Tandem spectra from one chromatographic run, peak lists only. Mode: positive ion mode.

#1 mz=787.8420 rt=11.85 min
# STRONG, 25-100%
158.965,226.949
# WEAK, 0-25%
162.051,174.964,175.028,176.066,184.080,200.946,216.921,243.941,244.041,244.976,245.065,298.929,306.889,312.032,313.037,326.943,362.914,379.890,380.923,430.918,449.297,459.923,460.877,516.000,516.917,645.467

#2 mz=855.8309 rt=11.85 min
# STRONG, 25-100%
226.951
# WEAK, 0-25%
146.974,158.968,162.052,200.956,241.005,243.943,244.952,264.252,270.983,310.927,311.929,312.030,315.136,336.924,349.206,362.927,379.912,404.876,424.349,430.877,430.904,445.944,447.904,515.889,516.002

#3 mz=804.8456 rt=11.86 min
# STRONG, 25-100%
226.953,362.920
# WEAK, 0-25%
158.964,159.963,200.952,227.960,228.953,294.940,308.942,324.904,342.910,430.812,430.914,436.189,446.830,498.906,530.910,566.869,634.858,669.171,702.845,702.888

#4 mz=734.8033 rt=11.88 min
# STRONG, 25-100%
158.964,226.951
# WEAK, 0-25%
106.954,120.989,158.938,226.898,227.927,227.959,256.934,285.132,294.895,294.939,301.208,327.217,362.923,363.215,393.892,430.921,460.851,498.897,504.946,566.895

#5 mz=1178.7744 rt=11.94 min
# STRONG, 25-100%
226.948,362.920,430.913,498.898,566.893,634.877
# WEAK, 0-25%
158.962,226.906,281.001,294.938,363.935,364.909,379.909,397.823,430.781,430.812,437.183,566.838,571.072,634.778,634.823,702.702,702.856,703.810,770.823,838.831,839.816,906.807

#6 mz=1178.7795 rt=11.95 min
# STRONG, 25-100%
226.951,362.927,430.914,498.904,566.888,634.884,702.866
# WEAK, 0-25%
158.969,162.020,232.003,294.940,362.035,363.922,412.917,430.753,431.931,472.890,498.850,499.911,566.739,567.859,634.840,635.890,702.771,703.836,770.854,906.771,1007.386

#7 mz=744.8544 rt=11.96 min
# STRONG, 25-100%
200.953,226.953,270.982
# WEAK, 0-25%
129.998,135.003,158.966,176.062,201.959,216.925,268.941,269.002,269.992,271.051,294.933,302.987,306.957,336.930,337.922,362.934,406.961,430.920,472.898

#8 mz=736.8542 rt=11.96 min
# STRONG, 25-100%
226.951
# WEAK, 0-25%
135.007,158.970,200.957,226.908,243.937,244.982,256.957,270.978,294.932,312.025,362.926,363.902,421.235,430.910,474.940,498.777,498.867,498.905,531.000

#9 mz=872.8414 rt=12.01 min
# STRONG, 25-100%
226.952,362.926,430.908
# WEAK, 0-25%
158.968,200.958,226.897,227.949,243.946,269.998,280.936,282.969,294.935,363.861,363.932,366.963,431.937,447.896,461.975,464.879,464.952,498.903,566.874,634.891,702.857,838.843

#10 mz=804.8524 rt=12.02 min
# STRONG, 25-100%
226.951,362.923,430.913
# WEAK, 0-25%
135.003,158.966,197.953,216.918,226.902,268.990,270.973,292.922,294.940,295.952,326.944,336.921,376.920,378.898,431.917,464.906,498.876,498.929,566.885,567.898,583.877,634.860

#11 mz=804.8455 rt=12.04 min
# STRONG, 25-100%
226.952,362.926
# WEAK, 0-25%
158.965,162.049,200.952,230.012,258.960,294.932,296.997,299.011,336.919,362.785,363.919,396.915,430.792,430.837,430.916,437.191,464.887,498.908,566.897,598.868,634.880,702.878,802.370

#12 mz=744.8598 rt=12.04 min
# STRONG, 25-100%
200.953,226.952,270.975,336.928
# WEAK, 0-25%
135.005,135.035,158.964,200.063,226.911,227.949,251.151,265.965,270.003,270.942,290.921,302.949,362.927,379.905,404.895,474.931,475.032

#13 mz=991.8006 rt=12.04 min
# STRONG, 25-100%
158.966,226.953,362.927,447.905
# WEAK, 0-25%
176.067,200.951,243.925,294.942,311.947,312.012,312.038,327.230,362.898,378.911,379.897,379.921,430.908,473.153,473.973,498.845,498.883,498.918,512.861,514.978,515.906,566.891,583.835,583.896

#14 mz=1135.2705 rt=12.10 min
# STRONG, 25-100%
226.955,1133.281,1135.270
# WEAK, 0-25%
158.964,200.950,294.941,336.915,338.968,352.902,362.926,379.930,402.938,420.879,422.886,423.146,430.914,488.797,488.878,489.873,498.905,540.888,557.868,589.880,590.818,728.824,1132.991,1133.088,1133.188

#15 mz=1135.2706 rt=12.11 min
# STRONG, 25-100%
226.955,1133.273,1135.265
# WEAK, 0-25%
134.986,158.964,200.953,294.941,336.843,336.925,352.892,362.925,406.942,420.897,430.854,430.908,431.905,456.839,472.878,488.871,498.900,566.871,573.862,608.867,624.858,657.849,676.847,1133.016,1133.089

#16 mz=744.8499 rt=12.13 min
# STRONG, 25-100%
200.951,226.949,270.978,336.924,404.909
# WEAK, 0-25%
135.002,158.969,184.074,216.928,243.939,268.935,269.988,294.920,294.943,318.908,334.936,336.848,336.878,338.953,362.929,404.826,406.951,430.933,447.905,472.895,473.888,540.861,540.902

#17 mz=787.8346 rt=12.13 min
# STRONG, 25-100%
226.951
# WEAK, 0-25%
120.966,158.967,164.009,174.954,184.071,200.944,216.926,226.891,227.957,242.936,243.942,270.983,294.943,310.928,311.916,336.916,362.916,378.900,379.929,430.916,447.901,623.501,645.412,645.495,646.484,743.450,744.443

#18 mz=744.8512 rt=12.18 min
# STRONG, 25-100%
200.952,336.923
# WEAK, 0-25%
158.939,158.964,184.074,201.944,202.962,226.951,253.880,268.938,270.984,337.941,362.906,362.935,404.915,472.907,540.884,650.844,684.480

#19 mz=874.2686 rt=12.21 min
# STRONG, 25-100%
158.967,200.955,226.952
# WEAK, 0-25%
146.977,216.926,226.895,227.956,268.943,294.929,326.888,336.925,352.896,362.926,378.926,394.873,396.815,396.883,404.915,430.915,462.871,464.868,498.902,530.865,566.887,702.853,808.482,809.437,809.485

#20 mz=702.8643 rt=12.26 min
# STRONG, 25-100%
226.952
# WEAK, 0-25%
158.964,227.955,228.958,294.935,362.927,430.911,498.906

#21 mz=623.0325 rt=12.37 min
# STRONG, 25-100%
477.993,540.005,558.015,623.030
# WEAK, 0-25%
125.994,247.941,269.938,274.934,289.941,290.932,291.938,331.948,351.960,352.940,353.953,393.966,394.972,413.915,413.973,415.969,455.987,457.991,475.993,478.984,539.910,541.011,542.004,559.006

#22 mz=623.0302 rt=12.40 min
# STRONG, 25-100%
477.993,540.006,558.018,623.026
# WEAK, 0-25%
168.006,212.915,245.939,269.935,289.950,291.939,309.940,311.000,329.963,331.953,333.949,351.964,352.953,373.966,391.975,393.971,413.975,415.977,455.989,457.990,475.993,478.977,541.009,559.023

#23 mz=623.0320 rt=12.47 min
# STRONG, 25-100%
393.970,477.989,540.007,558.017,623.032
# WEAK, 0-25%
125.995,204.975,247.932,287.949,289.943,290.926,291.939,311.944,329.963,331.951,333.948,351.960,352.939,353.951,395.963,413.972,415.976,416.960,455.984,457.980,475.994,478.984,541.008

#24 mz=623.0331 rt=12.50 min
# STRONG, 25-100%
477.990,540.006,558.015,623.032
# WEAK, 0-25%
125.993,245.937,247.935,269.937,287.939,289.940,292.928,311.947,329.963,331.953,351.958,353.954,354.944,371.973,373.967,393.972,413.982,415.973,455.988,457.985,475.995,478.980,541.009,559.016

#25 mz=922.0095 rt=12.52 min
# STRONG, 25-100%
301.143,922.002
# WEAK, 0-25%
116.951,302.143,303.160,319.143,377.886,461.036,644.019,691.863,695.106,879.082,896.573

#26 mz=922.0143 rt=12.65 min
# STRONG, 25-100%
301.140,922.006
# WEAK, 0-25%
301.031,302.145,303.150,319.147,621.940,622.030,644.004,801.600,836.819

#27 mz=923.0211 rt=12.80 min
# STRONG, 25-100%
301.140
# WEAK, 0-25%
301.072,302.096,302.143,303.151,319.113,319.161,622.026,644.019,645.007,802.123,923.026

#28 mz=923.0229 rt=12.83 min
# STRONG, 25-100%
301.142
# WEAK, 0-25%
187.830,294.964,302.097,302.147,303.152,305.252,319.149,320.085,342.162,622.025,643.960,644.011,758.882,923.020

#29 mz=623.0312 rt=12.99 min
# STRONG, 25-100%
477.990,540.005,558.019,623.032
# WEAK, 0-25%
287.944,289.943,290.930,291.938,292.925,309.954,311.950,329.959,331.954,333.952,351.958,353.955,373.963,393.971,395.967,413.976,415.972,416.955,455.989,457.982,475.993,478.983,541.008,559.024

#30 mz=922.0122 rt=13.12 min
# STRONG, 25-100%
301.140,922.013
# WEAK, 0-25%
302.146,305.222,305.256,644.016

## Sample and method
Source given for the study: animalia
MS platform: maXis
Preparation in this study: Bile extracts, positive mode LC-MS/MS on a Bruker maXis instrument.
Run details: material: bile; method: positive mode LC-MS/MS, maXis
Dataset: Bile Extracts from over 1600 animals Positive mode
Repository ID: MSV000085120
